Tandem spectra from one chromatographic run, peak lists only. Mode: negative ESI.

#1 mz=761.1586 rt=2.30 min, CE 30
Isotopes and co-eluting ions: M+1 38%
391.0657 | 100 / 599.1219 | 7

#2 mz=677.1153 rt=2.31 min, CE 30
391.0644 | 100 / 307.0262 | 53 / 142.9787 | 29 / 207.0504 | 19

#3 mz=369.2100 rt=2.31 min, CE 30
207.0512 | 100 / 109.0291 | 5 / 129.0188 | 5 / 135.0451 | 3 / 207.1505 | 2 / 127.0390 | 2

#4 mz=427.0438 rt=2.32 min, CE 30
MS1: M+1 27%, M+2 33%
391.0645 | 100 / 207.0508 | 69 / 201.0164 | 65 / 122.5749 | 19 / 106.6362 | 15

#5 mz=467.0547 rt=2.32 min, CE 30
207.0503 | 100

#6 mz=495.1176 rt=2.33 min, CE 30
283.0230 | 100 / 190.9988 | 55 / 390.3544 | 48

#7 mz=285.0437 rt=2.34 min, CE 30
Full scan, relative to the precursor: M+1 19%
119.0500 | 100 / 120.9965 | 39

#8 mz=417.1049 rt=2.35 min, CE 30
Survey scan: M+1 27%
152.0111 | 100

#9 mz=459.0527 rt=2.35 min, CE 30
391.0653 | 100

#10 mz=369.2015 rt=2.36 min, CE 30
207.0511 | 100 / 129.0192 | 6 / 109.0289 | 5 / 127.0393 | 4 / 135.0447 | 2 / 207.1509 | 2

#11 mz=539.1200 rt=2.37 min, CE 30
383.1008 | 100 / 341.0887 | 49 / 281.0684 | 47

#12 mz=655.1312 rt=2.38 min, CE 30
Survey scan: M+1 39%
207.0521 | 100 / 120.9956 | 56

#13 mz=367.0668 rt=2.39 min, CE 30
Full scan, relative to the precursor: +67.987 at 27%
137.0244 | 100

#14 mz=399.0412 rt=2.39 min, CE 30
153.0179 | 100

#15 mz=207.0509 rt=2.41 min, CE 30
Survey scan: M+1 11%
108.0210 | 100

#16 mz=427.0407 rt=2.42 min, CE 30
391.0643 | 100 / 207.0531 | 57

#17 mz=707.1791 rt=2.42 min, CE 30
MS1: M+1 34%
707.1870 | 100 / 191.0569 | 70 / 533.1338 | 31

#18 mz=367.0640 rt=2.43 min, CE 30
137.0242 | 100 / 167.0357 | 73

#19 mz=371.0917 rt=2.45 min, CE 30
209.0547 | 100 / 155.1303 | 27

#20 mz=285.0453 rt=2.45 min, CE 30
119.0500 | 100 / 120.9944 | 27

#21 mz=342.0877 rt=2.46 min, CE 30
134.0458 | 100

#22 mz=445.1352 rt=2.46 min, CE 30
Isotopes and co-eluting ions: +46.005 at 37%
161.0233 | 100

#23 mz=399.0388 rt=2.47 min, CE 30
153.0178 | 100 / 135.0445 | 99 / 179.0352 | 92

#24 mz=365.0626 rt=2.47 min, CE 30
167.0350 | 100 / 123.0432 | 35 / 270.2860 | 12

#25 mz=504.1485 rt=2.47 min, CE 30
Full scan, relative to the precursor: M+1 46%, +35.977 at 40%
204.3313 | 100

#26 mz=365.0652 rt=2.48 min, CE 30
167.0346 | 100

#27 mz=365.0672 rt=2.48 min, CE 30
167.0335 | 100

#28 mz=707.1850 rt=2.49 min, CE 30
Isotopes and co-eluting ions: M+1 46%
707.1823 | 100 / 191.0554 | 72

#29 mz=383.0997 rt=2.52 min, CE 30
199.7745 | 100

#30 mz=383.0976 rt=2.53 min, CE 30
161.0244 | 100

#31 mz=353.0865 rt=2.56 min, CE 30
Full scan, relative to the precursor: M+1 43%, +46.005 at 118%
191.0580 | 100 / 135.0429 | 83 / 179.0353 | 46

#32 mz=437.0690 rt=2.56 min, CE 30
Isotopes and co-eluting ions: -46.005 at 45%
391.0647 | 100 / 201.0169 | 96 / 135.0451 | 57

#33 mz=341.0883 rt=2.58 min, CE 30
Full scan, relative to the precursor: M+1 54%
135.0451 | 100 / 179.0346 | 60 / 161.0240 | 30

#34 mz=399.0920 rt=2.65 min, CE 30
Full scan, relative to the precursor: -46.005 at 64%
135.0455 | 100

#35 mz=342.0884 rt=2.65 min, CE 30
135.0442 | 100

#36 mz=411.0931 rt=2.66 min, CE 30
203.0314 | 100

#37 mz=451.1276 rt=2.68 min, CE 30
289.0739 | 100

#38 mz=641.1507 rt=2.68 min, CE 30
562.2649 | 100

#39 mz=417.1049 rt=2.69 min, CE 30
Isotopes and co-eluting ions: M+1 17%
152.0109 | 100 / 417.1060 | 51 / 108.0211 | 29

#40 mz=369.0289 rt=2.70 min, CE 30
207.0515 | 100 / 206.8282 | 16

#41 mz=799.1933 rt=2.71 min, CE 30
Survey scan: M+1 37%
637.1470 | 100 / 637.1323 | 49

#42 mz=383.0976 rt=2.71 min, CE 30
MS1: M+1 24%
161.0233 | 100

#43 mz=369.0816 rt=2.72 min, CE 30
207.0505 | 100

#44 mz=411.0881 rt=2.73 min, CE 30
203.0325 | 100 / 181.0499 | 37

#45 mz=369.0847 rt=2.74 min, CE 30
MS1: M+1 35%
207.0518 | 100

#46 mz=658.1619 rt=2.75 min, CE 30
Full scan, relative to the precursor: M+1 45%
385.0600 | 100 / 192.9958 | 94 / 191.0555 | 86 / 610.5529 | 49

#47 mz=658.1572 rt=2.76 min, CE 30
191.0537 | 100 / 192.9993 | 76

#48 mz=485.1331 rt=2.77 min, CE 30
281.0672 | 100

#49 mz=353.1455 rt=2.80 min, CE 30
191.0562 | 100 / 135.0442 | 35 / 145.8187 | 23

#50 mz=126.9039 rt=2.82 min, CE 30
126.9045 | 100

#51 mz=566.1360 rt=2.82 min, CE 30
383.0983 | 100 / 341.0872 | 20

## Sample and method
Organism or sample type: Ipomoea batatas
Mass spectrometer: Shimadzu LCMS-9030
Strain: Bellevue
Extract: 80% methanol
Material: leaves
Method: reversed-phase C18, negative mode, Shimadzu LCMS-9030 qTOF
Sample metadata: chromatography: Reversed phase; Shim pack Velox C18 (100 x 2.1 mm, 2.7 um); number: 3
Project: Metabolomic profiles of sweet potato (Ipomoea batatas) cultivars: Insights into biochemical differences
